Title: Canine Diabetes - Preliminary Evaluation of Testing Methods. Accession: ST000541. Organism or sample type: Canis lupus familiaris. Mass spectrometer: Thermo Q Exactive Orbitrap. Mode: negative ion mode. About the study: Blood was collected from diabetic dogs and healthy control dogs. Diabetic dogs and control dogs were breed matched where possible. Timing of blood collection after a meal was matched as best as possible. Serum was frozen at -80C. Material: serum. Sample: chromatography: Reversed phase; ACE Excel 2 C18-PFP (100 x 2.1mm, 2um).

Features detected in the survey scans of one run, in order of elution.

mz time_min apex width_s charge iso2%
92.007 5.51 1.4e5 13 - -
182.046 5.51 3.6e4 7 - -
286.933 5.53 3.9e4 125 - -
229.963 5.59 3.1e4 107 - -
220.065 5.63 4.2e5 9 1 4
145.051 5.67 3.6e4 10 - -
88.899 5.68 1.1e5 5 - -
89.075 5.69 1.4e5 5 - -
312.095 5.69 1.3e5 6 1 -
302.066 5.69 5.4e4 6 - -
184.970 5.69 3.9e4 80 - -
117.056 5.77 3.2e5 6 1 -
185.043 5.77 4.1e4 6 - -
88.902 5.79 5.7e4 3 - -
92.007 5.80 1.4e5 17 - -
288.052 5.85 5.4e4 6 - -
88.966 5.87 1.7e5 6 - -
245.114 5.88 8.7e4 5 1 -
210.972 5.88 3.8e4 7 - -
264.055 5.89 1.5e5 7 1 -
299.918 5.89 3.2e4 17 - -
92.025 5.91 9.3e4 10 - -
189.999 5.91 5.4e4 45 - -
273.146 5.92 4.4e4 4 - -
233.990 5.95 7.7e4 8 - -
247.013 5.96 8.1e4 5 - -
229.033 5.96 7.4e4 6 - -
115.040 5.96 4.7e4 18 - -
185.043 5.97 2.0e5 6 - -
89.075 5.97 9.8e4 3 - -
154.026 5.97 3.8e4 11 - -
291.004 5.97 3.5e4 5 - -
175.014 5.97 3.3e4 7 - -
316.078 6.00 1.1e5 4 - -
187.109 6.00 5.2e4 4 - -
87.045 6.01 3.7e4 6 - -
92.025 6.03 1.3e5 7 - -
230.013 6.04 1.8e5 8 1 -
180.900 6.04 4.3e4 160 - -
88.899 6.06 7.2e4 7 - -
304.914 6.06 5.9e4 122 - -
88.967 6.07 1.4e5 3 - -
103.015 6.07 1.3e5 103 - -
115.999 6.07 8.1e4 69 - -
313.097 6.08 4.5e4 2 - -
86.007 6.08 3.2e4 71 - -
180.067 6.08 3.1e4 3 - -
246.073 6.10 1.4e5 4 - -
89.075 6.10 9.7e4 6 - -
282.050 6.10 6.1e4 3 - -
87.020 6.10 3.4e4 6 - -
535.154 6.11 4.3e5 2 - -
313.079 6.11 3.3e5 3 - -
135.031 6.11 3.1e5 4 - -
379.051 6.11 2.9e5 4 1 -
397.031 6.11 2.1e5 3 - -
269.090 6.11 1.8e5 4 - -
131.035 6.11 1.2e5 11 - -
325.032 6.11 1.2e5 4 - -
146.010 6.11 1.1e5 56 - -
403.048 6.11 8.3e4 4 - -
368.084 6.11 8.2e4 4 - -
365.051 6.11 7.7e4 4 - -
201.015 6.11 7.3e4 50 - -
127.999 6.11 7.0e4 43 - -
115.015 6.11 6.5e4 129 - -
311.063 6.11 5.2e4 3 - -
441.021 6.11 5.2e4 4 - -
327.029 6.11 5.0e4 3 - -
403.074 6.11 4.6e4 3 - -
413.003 6.11 4.3e4 3 - -
465.019 6.11 3.8e4 4 - -
230.956 6.11 3.5e4 27 - -
160.025 6.14 6.2e4 39 - -
211.981 6.15 6.0e4 63 - -
185.020 6.15 4.8e4 43 - -
232.915 6.15 3.9e4 25 - -
310.932 6.18 3.7e4 35 - -
248.960 6.19 6.1e4 88 - -
237.088 6.19 4.7e4 3 - -
181.037 6.20 1.5e5 3 - -
159.066 6.22 2.3e5 4 - -
277.086 6.22 9.6e4 4 - -
79.956 6.22 7.5e4 4 - -
169.098 6.22 6.4e4 4 - -
97.065 6.22 6.3e4 3 - -
142.087 6.22 6.2e4 4 - -
170.092 6.23 4.1e5 5 - -
92.025 6.23 2.2e5 13 - -
97.004 6.23 2.2e5 6 - -
148.955 6.23 1.7e5 7 - -
117.019 6.23 9.0e4 9 - -
149.009 6.23 7.3e4 51 - -
89.075 6.23 6.9e4 3 - -
147.046 6.23 6.7e4 4 - -
238.080 6.23 6.3e4 5 - -
276.048 6.23 5.9e4 6 - -
88.899 6.23 5.8e4 6 - -
174.004 6.23 5.6e4 44 - -
131.999 6.23 4.8e4 4 - -
564.193 6.23 4.4e4 4 - -
222.030 6.23 4.1e4 5 - -
162.056 6.23 3.9e4 2 - -
318.010 6.23 3.4e4 6 - -
315.994 6.23 3.3e4 5 - -
248.054 6.23 3.2e4 4 - -
210.077 6.23 3.1e4 4 - -
103.003 6.24 4.1e5 61 1 -
84.009 6.24 4.0e5 86 1 -
372.080 6.24 3.4e5 3 - -
328.090 6.24 2.6e5 3 - -
114.020 6.24 2.6e5 90 - -
180.067 6.24 2.1e5 5 1 -
132.995 6.24 1.9e5 5 - -
316.067 6.24 1.9e5 5 1 -
300.047 6.24 1.6e5 6 1 -
132.030 6.24 1.5e5 85 - -
148.025 6.24 1.3e5 60 - -
102.019 6.24 1.3e5 83 - -
310.002 6.24 1.2e5 6 1 -
350.072 6.24 1.2e5 3 - -
169.025 6.24 1.1e5 64 - -
226.072 6.24 1.1e5 5 - -
362.017 6.24 1.1e5 6 - -
210.972 6.24 1.0e5 5 - -
142.015 6.24 1.0e5 52 - -
144.030 6.24 9.4e4 69 - -
338.019 6.24 9.1e4 6 - -
158.009 6.24 8.3e4 45 - -
100.988 6.24 8.0e4 19 - -
208.062 6.24 7.6e4 4 - -
288.073 6.24 6.1e4 5 - -
231.026 6.24 5.8e4 47 - -
413.103 6.24 5.8e4 4 - -
266.945 6.24 5.8e4 6 - -
289.945 6.24 5.6e4 5 - -
247.029 6.24 5.5e4 5 - -
280.998 6.24 5.0e4 5 - -
445.120 6.24 4.8e4 3 - -
240.979 6.24 4.7e4 6 - -
429.075 6.24 4.5e4 4 - -
307.986 6.24 4.4e4 6 - -
284.001 6.24 4.4e4 6 - -
220.062 6.24 4.0e4 3 - -
288.950 6.24 4.0e4 5 - -
254.042 6.24 3.8e4 6 - -
105.019 6.24 3.6e4 62 - -
272.052 6.24 3.3e4 7 - -
228.026 6.24 3.3e4 10 - -
115.004 6.24 3.1e4 13 - -
138.031 6.26 1.9e5 50 - -
112.004 6.26 1.9e5 65 - -
157.025 6.26 1.4e5 72 - -
171.041 6.26 1.2e5 66 - -
187.036 6.26 9.5e4 49 - -
155.010 6.26 8.2e4 50 - -
188.986 6.26 7.3e4 9 - -
124.016 6.26 7.1e4 6 - -
139.039 6.26 6.3e4 5 - -
303.974 6.26 5.9e4 5 - -
215.032 6.26 5.1e4 72 - -
234.991 6.26 5.0e4 6 - -
468.028 6.26 4.5e4 5 - -
442.952 6.26 3.9e4 5 - -
109.004 6.26 3.6e4 72 - -
278.052 6.26 3.3e4 6 - -
173.020 6.26 3.3e4 19 - -
123.009 6.26 3.2e4 8 - -
213.088 6.26 3.2e4 5 - -
330.974 6.27 4.4e5 5 1 4
460.983 6.27 2.2e5 4 - -
79.957 6.27 1.7e5 5 - -
276.955 6.27 1.5e5 5 - -
348.955 6.27 8.6e4 5 - -
338.990 6.27 6.5e4 5 - -
278.952 6.27 5.6e4 5 - -
392.945 6.27 4.5e4 5 - -
439.001 6.27 4.2e4 4 - -
188.057 6.27 3.6e4 4 - -
354.972 6.28 6.6e4 5 - -
436.935 6.28 5.4e4 6 - -
208.976 6.28 3.4e4 6 - -
246.098 6.30 1.8e5 3 - -
92.007 6.30 1.6e5 30 - -
141.019 6.31 7.3e4 4 - -
112.015 6.31 3.1e4 100 - -
118.015 6.32 2.0e5 98 - -
137.036 6.32 1.6e5 80 - -
203.002 6.32 1.4e5 6 1 -
305.054 6.32 1.4e5 3 - -
315.083 6.32 1.4e5 3 - -
139.015 6.32 1.0e5 71 - -
254.078 6.37 4.3e5 3 - -
368.071 6.37 3.8e5 3 - -
390.079 6.37 3.2e5 3 - -
346.089 6.37 2.4e5 3 - -
292.052 6.37 1.7e5 3 - -
412.061 6.37 1.6e5 3 - -
206.997 6.37 4.6e4 7 - -
159.077 6.38 8.1e4 4 - -
